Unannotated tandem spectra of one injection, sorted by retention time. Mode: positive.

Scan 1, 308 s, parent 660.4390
207.0635[46] 265.1113[78] 271.0942[48] 278.9995[100] 292.0054[50] 335.0054[45] 379.0205[67] 385.9898[91] 445.0210[64] 457.1276[47] 463.1166[43] 478.1414[50] 500.0648[65] 639.8362[45]

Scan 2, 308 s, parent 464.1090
149.0244[56] 167.0357[18] 204.9816[100] 206.0219[59] 207.0658[87] 235.0417[20] 263.0297[30] 264.0667[31] 265.1078[27] 281.0332[28] 363.0420[26] 411.0399[18] 429.0457[22] 429.0626[23]

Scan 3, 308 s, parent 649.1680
151.1138[2] 204.9801[3] 205.9904[3] 263.0250[8] 291.0168[13] 309.0277[4] 321.0576[4] 367.0414[4] 367.0718[100] 368.0797[16] 368.1022[2] 415.0575[2] 573.2544[3] 590.7092[3]

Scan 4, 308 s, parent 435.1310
149.0245[100] 167.0347[11] 189.0065[11] 189.0209[7] 198.0336[11] 198.0436[7] 207.0595[21] 207.0695[31] 227.0533[13] 265.0600[11] 265.1109[9] 337.0122[11] 337.0270[47] 413.0754[14]

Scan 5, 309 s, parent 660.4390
154.9740[64] 379.0064[46] 379.0188[77] 385.9692[100] 386.9744[47] 387.9810[43] 417.1842[59] 421.1187[58] 435.6977[46] 498.0770[45] 547.1681[49] 550.3175[50] 601.3420[48] 646.0304[55]

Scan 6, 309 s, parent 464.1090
149.0244[60] 149.0329[32] 167.0347[33] 204.9847[94] 206.0243[90] 207.0674[100] 208.0687[23] 235.0435[34] 235.0580[23] 263.0239[40] 264.0664[44] 265.1117[32] 363.0321[24] 429.0476[24]

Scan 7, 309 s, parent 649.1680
204.9780[3] 263.0180[7] 291.0135[22] 291.0269[11] 292.0273[5] 309.0328[8] 321.0627[5] 367.0698[100] 368.0731[13] 368.1385[4] 453.2590[4] 549.1790[4] 626.3033[4] 627.3077[4]

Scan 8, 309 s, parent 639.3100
173.1106[35] 190.0543[100] 208.0655[54] 223.1508[34] 290.2076[47] 321.0767[45] 357.0397[53] 450.2769[34] 586.2390[33] 604.2784[60] 611.3087[41] 611.3317[46] 612.9122[46] 622.4565[61]

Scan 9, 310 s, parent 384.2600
104.1077[96] 114.0925[62] 164.1449[15] 180.0968[15] 182.1203[19] 182.1541[22] 184.0735[100] 212.1724[18] 213.1833[15] 274.0487[15] 310.2677[27] 349.1990[22] 349.2180[14] 366.2097[19]

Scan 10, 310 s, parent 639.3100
407.0924[57] 454.8357[80] 494.8919[57] 526.2025[87] 536.2386[62] 556.2865[78] 567.4477[62] 581.3201[100] 589.3450[85] 592.8310[61] 609.1619[66] 617.9176[62] 622.4514[94] 631.7836[56]

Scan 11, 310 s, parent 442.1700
201.1987[41] 207.0777[64] 212.1127[65] 219.0177[35] 270.1750[43] 295.0939[38] 323.1183[44] 325.7544[48] 328.1575[43] 345.1958[33] 383.2088[33] 385.0537[100] 413.1468[68] 419.0692[33]

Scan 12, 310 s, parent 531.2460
180.0849[42] 240.9796[54] 263.1643[42] 297.1118[37] 342.0820[37] 365.1273[74] 366.1357[100] 389.2617[43] 394.8259[39] 417.1080[37] 453.2956[41] 490.7159[48] 514.3246[57] 531.2411[42]

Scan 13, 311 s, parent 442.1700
141.1078[40] 149.0213[58] 168.0000[65] 203.1560[45] 211.0045[56] 222.0645[40] 235.0416[72] 251.9940[100] 298.2640[55] 310.2554[58] 342.1359[78] 342.1923[40] 382.1888[56] 396.1624[41]

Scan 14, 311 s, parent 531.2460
86.0994[100] 133.0892[52] 207.0681[48] 249.0476[48] 265.1233[55] 344.0565[85] 365.1110[49] 365.1333[53] 366.1370[78] 382.1220[52] 448.1157[52] 495.2509[58] 502.1781[92] 509.8154[59]

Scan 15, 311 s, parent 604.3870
133.0586[76] 133.0877[98] 172.1148[100] 179.1257[93] 280.0265[100] 294.0775[90] 321.1235[98] 327.1301[80] 327.1866[100] 377.0852[88] 426.2755[95] 434.2638[83] 475.6962[93] 547.1349[83]

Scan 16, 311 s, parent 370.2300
110.0606[48] 114.0916[100] 114.1027[58] 128.0653[72] 128.0721[74] 128.0781[59] 129.0606[41] 146.0272[50] 149.0183[50] 199.0988[79] 242.1602[46] 285.7536[41] 353.1530[46] 370.2252[72]

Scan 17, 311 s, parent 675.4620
292.1169[73] 306.1035[49] 314.1212[52] 402.8683[77] 498.0862[86] 509.8706[100] 525.0419[69] 602.1660[77] 635.6331[50] 651.6635[46] 659.2355[79] 660.9301[53] 667.2501[60] 667.7874[69]

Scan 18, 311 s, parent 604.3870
125.1007[63] 133.0855[70] 272.0757[58] 323.2536[67] 363.1380[73] 418.1627[64] 472.2615[58] 485.3223[78] 506.3046[100] 531.2833[67] 532.3621[61] 550.1719[73] 551.7581[67] 561.8907[76]

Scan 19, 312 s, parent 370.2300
114.0927[37] 114.0994[30] 128.0709[23] 138.1375[24] 139.0440[23] 159.0535[37] 166.1339[27] 193.0884[30] 199.0925[100] 210.1497[24] 237.1023[27] 257.0771[27] 270.1638[28] 279.0659[27]

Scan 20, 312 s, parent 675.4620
124.0120[8] 265.1183[8] 311.1058[10] 317.1775[9] 341.1923[12] 348.1142[9] 395.1673[9] 405.2190[9] 604.3039[10] 616.3016[19] 616.4384[9] 633.3366[22] 671.3369[19] 675.4585[100]

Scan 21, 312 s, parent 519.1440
167.0424[12] 196.1724[14] 207.0739[15] 209.1726[12] 227.0137[12] 229.1652[13] 265.1093[100] 266.1125[33] 269.2039[25] 310.9402[17] 357.0206[14] 381.8107[20] 478.1689[15] 511.3596[18]

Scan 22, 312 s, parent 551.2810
241.1578[55] 277.0601[65] 316.1661[75] 327.1028[88] 341.0892[68] 351.0891[82] 379.1809[66] 402.7135[69] 436.1306[68] 440.3325[57] 441.1499[71] 458.1682[60] 472.8047[100] 515.2736[54]

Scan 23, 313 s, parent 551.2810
168.0463[8] 181.0576[8] 191.0661[11] 231.1429[8] 265.1086[12] 316.0872[15] 321.0607[8] 390.1602[9] 434.2850[8] 453.2966[20] 480.3416[20] 521.1624[9] 540.2361[12] 551.2803[100]

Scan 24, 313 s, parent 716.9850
181.0528[68] 194.0966[31] 267.1439[29] 367.1412[37] 405.2701[42] 512.7886[40] 543.1970[39] 558.9005[33] 579.3162[100] 607.1375[30] 655.6887[47] 688.9321[29] 699.2740[42] 699.8589[29]

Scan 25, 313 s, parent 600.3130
89.0586[48] 177.1183[50] 243.1304[85] 321.0713[45] 345.1487[46] 374.2280[45] 387.0871[44] 393.2160[59] 420.1753[57] 433.1353[49] 461.5549[100] 496.1860[43] 526.2920[61] 578.3184[45]

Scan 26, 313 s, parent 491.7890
131.0840[53] 164.1078[71] 165.0534[47] 207.0643[46] 210.1592[80] 211.0075[59] 262.9232[46] 268.7324[100] 306.1173[47] 337.2241[52] 411.1592[65] 428.2899[55] 457.2362[47] 460.2199[49]

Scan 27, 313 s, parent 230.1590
89.0251[30] 100.1185[90] 102.0319[30] 121.0295[47] 121.0707[33] 128.9627[40] 130.0273[100] 130.0325[41] 148.0386[31] 149.0314[54] 157.0843[35] 172.1161[32] 186.1381[42] 215.1687[27]

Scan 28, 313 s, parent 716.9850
389.0075[74] 461.2599[67] 486.6664[100] 544.1140[77] 561.3785[70] 565.5810[79] 566.1702[65] 597.0612[79] 603.3405[68] 615.2383[68] 635.0327[63] 636.1673[82] 690.0712[75] 700.1965[86]

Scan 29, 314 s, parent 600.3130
89.0644[24] 101.0642[24] 171.0307[24] 290.1795[36] 390.1927[25] 442.1980[27] 471.3353[28] 471.8249[51] 486.1459[44] 528.1485[26] 528.3857[37] 538.3215[26] 583.1752[26] 600.3163[100]

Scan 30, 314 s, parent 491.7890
83.0824[43] 112.1094[60] 163.0475[53] 189.0905[70] 201.0557[82] 220.1863[67] 245.1210[43] 255.0619[59] 255.0715[100] 255.2615[58] 256.1308[70] 303.0977[54] 327.1252[57] 361.2445[57]

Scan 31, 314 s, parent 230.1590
70.0653[10] 102.0356[22] 119.0316[11] 130.0300[100] 148.0360[20] 148.0417[23] 148.0474[30] 148.0934[9] 157.1036[10] 159.1156[14] 172.1121[11] 187.1179[14] 200.1439[10] 214.1626[9]

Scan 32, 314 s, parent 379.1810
114.0956[13] 139.0953[11] 149.0253[20] 160.0893[17] 197.0882[12] 207.0684[10] 290.1569[11] 303.1508[13] 321.1475[16] 321.1713[65] 335.2310[11] 361.1997[100] 362.1451[10] 379.1759[29]

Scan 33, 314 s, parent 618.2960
89.0615[61] 99.0876[24] 133.0873[100] 177.1111[42] 221.1456[12] 265.1729[19] 302.1034[12] 309.1998[17] 424.4398[16] 452.0362[13] 452.1030[15] 565.7774[17] 589.3079[13] 600.3056[13]

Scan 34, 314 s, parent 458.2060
114.0941[57] 179.1558[59] 227.1021[46] 258.1854[45] 272.2202[53] 310.1747[57] 340.2568[57] 350.7400[52] 351.0534[47] 376.1943[57] 395.1841[58] 418.1284[47] 422.2311[46] 441.2515[100]

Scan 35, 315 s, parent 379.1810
100.0721[10] 122.0395[12] 125.1006[24] 136.1226[10] 149.0265[55] 151.0409[10] 193.0952[11] 294.1871[10] 311.0779[11] 317.2178[12] 321.1648[35] 335.1964[12] 361.1998[100] 362.1994[10]

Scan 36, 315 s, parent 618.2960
89.0614[100] 99.0823[30] 133.0830[30] 133.0926[48] 173.0961[15] 175.0946[13] 177.1124[52] 195.1241[14] 292.0972[19] 327.2106[22] 444.2099[15] 481.9958[15] 542.2345[22] 589.3442[31]

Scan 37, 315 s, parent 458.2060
101.0760[81] 114.0938[100] 146.0633[62] 208.0739[48] 209.0768[51] 229.0506[46] 253.0584[65] 254.1038[76] 258.9858[63] 296.0810[46] 314.2150[49] 416.2509[54] 417.1956[89] 436.1608[43]

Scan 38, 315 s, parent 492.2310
121.0714[70] 131.0583[76] 176.0519[49] 202.1582[60] 207.0669[62] 240.1462[46] 255.0708[100] 283.0631[53] 292.0520[49] 315.0407[44] 386.2775[74] 411.0485[46] 457.2032[61] 475.2528[69]

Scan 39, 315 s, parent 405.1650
114.0891[51] 189.9807[34] 212.1700[25] 241.1352[30] 317.1701[26] 323.2025[29] 345.1768[35] 345.1914[38] 347.1512[100] 356.0382[27] 361.1378[26] 367.2152[31] 387.1722[72] 405.1608[29]

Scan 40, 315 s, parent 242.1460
93.9899[67] 95.0905[30] 96.0801[100] 96.0879[27] 100.1130[38] 114.0887[94] 114.0960[43] 118.0657[41] 124.0771[84] 125.0599[58] 125.0648[32] 196.1797[39] 201.0711[28] 239.1605[28]

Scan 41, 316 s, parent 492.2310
179.1164[61] 189.0617[79] 207.0634[66] 223.2224[91] 244.1217[68] 252.1077[100] 265.1028[78] 265.1165[75] 269.2042[97] 336.0623[73] 336.1636[61] 345.2330[61] 430.2133[70] 475.1806[71]

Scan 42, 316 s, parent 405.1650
149.0209[28] 155.0388[25] 215.1024[24] 218.1155[33] 233.1255[22] 239.2129[20] 261.0191[29] 292.0496[23] 345.1778[28] 347.1360[44] 347.1558[43] 348.1567[36] 387.1803[100] 388.1725[40]

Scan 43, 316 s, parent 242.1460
81.0713[28] 83.0867[24] 93.9927[26] 95.0851[36] 95.0916[31] 96.0808[44] 96.0874[36] 114.0937[61] 124.0806[30] 125.0608[100] 125.0690[47] 196.1639[26] 226.0694[20] 228.0826[22]

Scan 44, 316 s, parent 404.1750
149.0204[6] 149.1044[6] 155.0367[7] 187.1230[6] 207.0643[7] 207.0772[6] 213.0794[7] 344.1853[100] 344.2047[15] 345.1984[21] 347.1447[18] 367.2109[5] 386.3217[6] 387.1821[25]

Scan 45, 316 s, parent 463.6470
114.0905[52] 120.0799[91] 149.0301[68] 207.0625[43] 227.1747[44] 251.0959[100] 265.1016[45] 265.1214[65] 268.2145[98] 268.7171[93] 340.2674[40] 348.2522[43] 377.0849[40] 435.2310[43]

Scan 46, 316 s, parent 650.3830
83.0572[51] 133.0844[100] 177.1196[83] 228.1915[39] 277.0938[35] 324.1240[46] 413.1701[37] 436.3314[54] 521.3716[35] 607.1216[46] 608.3125[37] 633.2426[56] 633.3680[91] 633.3854[50]

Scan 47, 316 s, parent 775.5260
241.0782[2] 350.7493[2] 431.3027[2] 448.2981[2] 457.2537[2] 560.2242[3] 611.8278[2] 634.4125[2] 647.2792[2] 648.3211[2] 704.8056[3] 751.4006[3] 759.9998[2] 775.5328[100]

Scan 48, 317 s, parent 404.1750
96.0863[22] 100.1087[21] 114.0927[40] 207.0670[37] 213.0739[80] 255.2092[40] 255.2212[71] 303.1756[27] 322.2604[21] 343.1960[26] 344.1838[100] 345.2027[48] 347.1483[56] 387.1780[63]

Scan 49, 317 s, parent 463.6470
112.0779[42] 114.0912[60] 155.1316[54] 182.1490[54] 210.1553[100] 251.0964[98] 266.1145[40] 268.2230[93] 273.1899[39] 276.7242[37] 319.1975[43] 336.2668[58] 431.3499[38] 455.3326[47]

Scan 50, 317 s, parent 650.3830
133.0864[100] 133.0956[40] 133.1035[46] 147.0636[39] 177.1081[78] 188.1441[71] 233.0815[36] 265.1161[40] 414.7939[48] 632.2101[49] 632.3967[40] 633.3844[80] 634.3618[58] 641.1805[41]

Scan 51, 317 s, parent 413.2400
99.0478[10] 114.0809[7] 127.0745[98] 139.0698[100] 139.0778[69] 139.0834[22] 170.1477[10] 182.1209[12] 198.1461[10] 211.0703[9] 231.2341[7] 287.2005[76] 288.2211[9] 373.1610[9]

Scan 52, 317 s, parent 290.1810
81.0343[43] 115.0524[31] 117.9703[34] 119.0875[54] 122.0694[47] 129.0693[37] 135.0681[68] 135.0800[31] 179.1264[41] 186.0671[31] 191.1195[60] 220.1712[43] 259.1245[100] 262.2191[62]

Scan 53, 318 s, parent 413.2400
105.0734[7] 127.0735[100] 139.0717[94] 140.0738[8] 145.1155[12] 171.0167[13] 217.0972[9] 248.1598[10] 250.1465[7] 285.2400[13] 287.2119[58] 313.1302[8] 350.1102[19] 365.6927[10]

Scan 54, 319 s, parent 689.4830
214.1533[47] 280.1865[64] 381.1355[42] 482.9338[43] 528.9916[48] 539.3196[70] 546.2509[60] 599.0243[49] 637.3699[69] 652.4230[49] 653.4615[48] 655.3581[77] 655.8627[100] 667.4686[42]

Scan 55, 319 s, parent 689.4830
184.0782[45] 217.0610[80] 290.1179[40] 417.2567[51] 521.3644[55] 554.1559[42] 617.4451[40] 656.3485[38] 667.4672[52] 671.4711[40] 673.2773[100] 673.4439[51] 677.3543[41] 681.4816[40]

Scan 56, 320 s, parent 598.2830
100.0415[3] 184.0736[100] 185.0858[3] 312.1306[3] 314.2596[3] 317.0104[4] 331.0553[4] 408.1076[3] 479.2242[3] 538.3896[3] 541.3766[3] 559.6998[4] 563.3914[9] 581.3970[5]

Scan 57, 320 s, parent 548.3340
99.0501[24] 143.1097[53] 227.1810[33] 246.1229[39] 253.0999[37] 271.0789[27] 305.6766[24] 449.3541[100] 457.2503[34] 484.8239[28] 503.8605[35] 507.2756[35] 509.1839[31] 515.1801[25]

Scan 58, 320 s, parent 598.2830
131.0676[12] 184.0733[100] 184.0815[28] 185.0792[7] 361.1046[6] 413.3001[9] 431.4596[8] 464.3730[7] 518.0586[15] 541.3798[7] 554.1799[9] 563.3805[6] 580.2330[7] 598.2881[12]

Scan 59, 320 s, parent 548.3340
164.1137[49] 210.1570[55] 265.1138[44] 265.1302[74] 313.0773[49] 334.1213[60] 410.2709[78] 449.3521[100] 470.8099[56] 484.3366[85] 484.8333[55] 492.4029[63] 516.2924[56] 518.2426[45]

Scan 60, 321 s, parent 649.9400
114.0917[32] 133.0955[37] 210.1588[44] 228.1597[34] 341.2447[35] 464.3300[41] 512.3828[35] 521.3646[75] 577.4179[70] 577.9114[75] 578.4231[100] 584.8853[34] 640.9623[37] 641.9493[38]

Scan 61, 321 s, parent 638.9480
114.0912[51] 234.1603[38] 324.7389[36] 328.1484[68] 328.1632[100] 388.2953[75] 438.3421[75] 446.3714[76] 494.3865[45] 501.3700[42] 509.8842[36] 510.3743[41] 575.4473[74] 630.4443[78]

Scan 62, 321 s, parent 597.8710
114.0961[89] 147.0540[41] 287.0754[73] 339.2892[80] 385.1512[48] 411.1699[56] 444.1263[68] 481.1925[48] 540.8602[40] 540.8756[100] 540.8932[38] 541.3695[56] 580.2421[42] 593.4198[71]

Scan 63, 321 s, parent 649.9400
201.0627[26] 210.1533[27] 228.1624[40] 520.8696[43] 521.3715[62] 521.8724[62] 577.4186[35] 577.9133[90] 578.4183[90] 586.9136[26] 605.4460[30] 640.9454[26] 641.4421[100] 641.9606[46]

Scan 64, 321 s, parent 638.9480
328.1525[86] 329.1555[100] 397.3102[34] 453.3545[65] 510.3990[50] 535.6276[33] 566.9365[43] 567.4207[62] 573.1845[48] 575.4392[37] 629.9605[44] 630.4567[34] 630.4816[42] 630.9527[37]

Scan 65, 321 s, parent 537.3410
114.0909[60] 172.1434[20] 210.1488[20] 228.1598[64] 351.7400[34] 352.2443[20] 408.2827[60] 408.7772[20] 408.7985[27] 409.2874[19] 464.8193[39] 464.8333[100] 465.3455[37] 479.7632[23]

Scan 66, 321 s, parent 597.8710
96.0853[100] 207.0749[37] 275.1154[48] 277.1197[43] 378.2769[47] 444.3493[39] 482.8847[51] 503.0298[45] 540.8753[37] 541.3769[41] 541.3948[41] 573.1903[35] 590.3738[46] 595.4292[38]

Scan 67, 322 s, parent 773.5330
165.0603[1] 449.0870[1] 458.1435[2] 482.2842[1] 549.4963[1] 579.1269[1] 643.2249[2] 651.3246[1] 702.3273[1] 747.0958[1] 756.3137[1] 764.2175[1] 766.0085[1] 773.5392[100]

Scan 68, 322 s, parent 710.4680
207.0725[58] 222.1396[100] 253.0118[46] 333.9718[46] 446.7973[51] 456.2397[48] 529.7272[54] 571.9423[87] 606.5462[48] 653.4719[70] 663.9935[57] 677.8627[54] 688.3467[59] 694.2359[48]

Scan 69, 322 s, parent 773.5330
207.0632[1] 248.0145[1] 423.2479[1] 449.6767[1] 473.1588[1] 543.5139[1] 581.1094[1] 605.4056[1] 655.8425[1] 668.9483[1] 726.2850[1] 751.9390[2] 763.5120[1] 773.5378[100]

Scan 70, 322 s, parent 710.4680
207.0755[29] 344.1555[52] 411.1017[63] 419.0837[26] 474.2445[41] 560.2222[96] 614.8165[32] 616.4149[32] 653.4673[100] 677.3702[43] 677.8729[24] 690.5124[36] 697.6863[24] 701.2917[34]

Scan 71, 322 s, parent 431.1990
103.0262[34] 114.0896[100] 120.0841[56] 147.0439[29] 184.1371[29] 212.1537[61] 288.2436[48] 296.1589[34] 303.2052[35] 326.2839[48] 330.7179[36] 349.2198[91] 373.2685[47] 413.1853[30]

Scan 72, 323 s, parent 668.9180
191.1046[40] 294.1866[38] 342.2207[38] 350.1942[49] 368.2542[100] 413.7303[38] 470.2763[65] 486.2347[37] 539.9663[51] 555.2531[38] 596.8798[69] 602.3653[62] 609.3408[50] 651.4916[79]

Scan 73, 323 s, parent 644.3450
85.0328[60] 89.0597[89] 261.1302[68] 265.1146[82] 328.0975[66] 331.0878[40] 349.1769[45] 461.1299[47] 525.3174[50] 526.3760[100] 579.3526[67] 622.4074[44] 625.7794[66] 626.3318[59]

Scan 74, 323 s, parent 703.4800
232.1659[52] 331.1746[40] 408.2124[54] 497.5902[100] 539.2562[41] 550.3345[45] 562.3665[51] 602.8906[42] 630.9811[47] 658.2058[39] 681.4459[40] 681.8375[94] 685.8542[52] 694.9967[84]

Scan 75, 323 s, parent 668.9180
112.0768[55] 123.1299[60] 261.0779[33] 344.1569[34] 349.0778[38] 393.2001[32] 407.1930[43] 411.1754[100] 440.2005[40] 478.6711[31] 493.3447[54] 536.0005[40] 587.4905[54] 651.4970[35]

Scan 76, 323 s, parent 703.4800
168.0705[51] 248.0451[47] 367.2162[44] 377.1185[42] 512.2373[64] 527.3204[52] 586.0464[47] 589.2904[51] 609.2705[64] 631.9357[42] 636.2549[47] 649.0314[59] 651.8055[48] 695.0094[100]

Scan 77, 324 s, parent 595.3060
265.1104[32] 266.7043[31] 267.1819[67] 277.0162[41] 343.7367[31] 392.1172[34] 397.0872[31] 403.1170[100] 426.2081[44] 430.3325[51] 447.2740[49] 510.1859[39] 578.3461[38] 588.7289[32]

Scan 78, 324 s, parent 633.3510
89.0591[50] 95.0532[52] 110.0748[62] 133.0882[84] 323.1006[69] 435.1016[50] 533.8536[100] 597.2460[52] 603.5439[52] 611.7188[63] 611.9144[98] 616.3335[57] 617.1899[52] 624.7839[57]

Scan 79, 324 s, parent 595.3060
112.1198[39] 178.1221[39] 229.0427[33] 245.1191[31] 425.7639[45] 429.2010[33] 444.1085[44] 542.1086[34] 549.2021[28] 555.0359[34] 567.4145[36] 587.7168[31] 590.1055[30] 595.3005[100]

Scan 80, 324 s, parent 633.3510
87.0410[9] 87.0548[9] 89.0594[16] 101.0570[9] 112.1157[12] 133.0942[13] 177.1124[8] 307.1725[15] 406.2784[11] 466.5165[9] 513.2619[13] 611.3965[24] 615.4166[13] 633.3457[100]

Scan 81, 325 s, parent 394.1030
91.0550[14] 93.0684[9] 103.0537[8] 114.0970[13] 121.0628[44] 121.0685[100] 143.0895[7] 163.1262[8] 168.1447[7] 207.0762[9] 274.0741[46] 275.0745[8] 280.1692[8] 283.1880[8]

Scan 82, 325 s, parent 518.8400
149.0244[100] 167.1130[40] 174.0940[36] 207.0656[66] 229.0454[59] 242.1987[35] 256.0651[41] 265.1178[80] 325.1193[38] 398.1529[41] 420.8549[40] 436.1647[59] 438.7766[41] 497.8467[38]

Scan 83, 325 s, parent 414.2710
112.1139[100] 113.1162[6] 156.1044[4] 215.0957[5] 227.1414[4] 235.0941[14] 242.1557[7] 283.7541[5] 312.2612[5] 315.1324[6] 333.1408[6] 356.1717[6] 373.1982[8] 396.2986[11]

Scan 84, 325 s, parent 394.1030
93.0694[9] 100.1169[9] 114.0915[23] 120.0812[11] 121.0609[63] 121.0690[100] 157.1415[11] 241.0405[10] 242.0449[9] 274.0768[33] 275.0920[12] 312.1229[11] 312.1758[9] 376.1884[8]

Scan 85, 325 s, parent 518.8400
121.0709[61] 165.0574[38] 166.0301[55] 170.1176[37] 216.0595[40] 218.0869[39] 229.0468[100] 232.0759[45] 317.0525[45] 369.1486[41] 375.8156[37] 427.2169[42] 492.2151[54] 502.3292[72]

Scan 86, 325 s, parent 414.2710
112.1098[64] 112.1176[100] 112.1237[23] 113.1165[22] 121.1040[14] 149.0316[16] 160.0801[18] 193.0954[15] 237.1276[19] 274.0494[15] 333.1822[18] 373.1931[18] 373.2112[20] 396.3015[14]

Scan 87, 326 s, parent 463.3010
86.0990[37] 114.0933[100] 129.1020[43] 132.1020[24] 207.0649[26] 210.1464[45] 212.1797[52] 227.1809[28] 247.0679[30] 268.2150[28] 323.2339[33] 425.6668[25] 454.8820[24] 463.3026[40]

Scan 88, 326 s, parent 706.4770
337.1404[23] 511.8809[31] 569.4123[27] 586.4475[28] 633.9520[32] 634.9532[27] 677.3646[79] 677.8737[40] 685.3452[30] 688.4360[22] 689.2217[41] 697.5033[100] 697.9833[49] 698.9857[27]

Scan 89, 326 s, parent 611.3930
165.1003[48] 272.1709[38] 280.1761[65] 335.1837[100] 345.1639[44] 401.1536[54] 401.6855[49] 414.1409[48] 429.8131[61] 449.0657[55] 489.3988[80] 546.8818[41] 588.3345[69] 605.7625[54]

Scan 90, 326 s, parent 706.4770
179.1252[33] 521.3636[29] 545.1182[36] 577.9128[40] 633.9675[30] 634.4606[72] 634.9617[35] 641.4594[100] 677.3753[31] 677.8785[29] 685.3506[42] 697.5021[49] 698.0015[67] 698.4865[44]

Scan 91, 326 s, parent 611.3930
137.0636[66] 166.1231[48] 319.9696[83] 368.7143[72] 369.1094[65] 379.1248[91] 437.2663[49] 449.2959[52] 483.2549[48] 496.6587[51] 525.3647[58] 540.8465[65] 595.1678[71] 605.1135[100]

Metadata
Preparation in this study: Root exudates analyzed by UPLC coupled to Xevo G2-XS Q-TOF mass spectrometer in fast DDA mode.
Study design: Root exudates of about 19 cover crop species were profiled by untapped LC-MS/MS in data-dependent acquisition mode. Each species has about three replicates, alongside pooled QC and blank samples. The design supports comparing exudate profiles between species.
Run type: pooled QC
Title: CoverCrop RootExudates LCMS/MS DDA
Tags: cover crops
